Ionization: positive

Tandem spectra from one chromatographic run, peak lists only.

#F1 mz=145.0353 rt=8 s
strong (>30%): 84.960 122.019
medium (5-30%): 99.044 102.970 120.981 121.966
weak (<5%): 56.965 62.929 71.049 85.963 97.008 98.060 98.096 100.112 103.956 116.972 118.968 125.986 127.039 138.991

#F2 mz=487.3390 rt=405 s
strong (>30%): 487.336
weak (<5%): 51.069 90.977 143.165 337.272

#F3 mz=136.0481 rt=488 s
strong (>30%): 67.054 71.029 90.109 91.055 98.134 109.076 136.050
medium (5-30%): 64.996

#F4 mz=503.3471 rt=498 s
strong (>30%): 503.350
medium (5-30%): 73.052 123.843 127.098 138.960 234.914 242.892 355.272 485.336
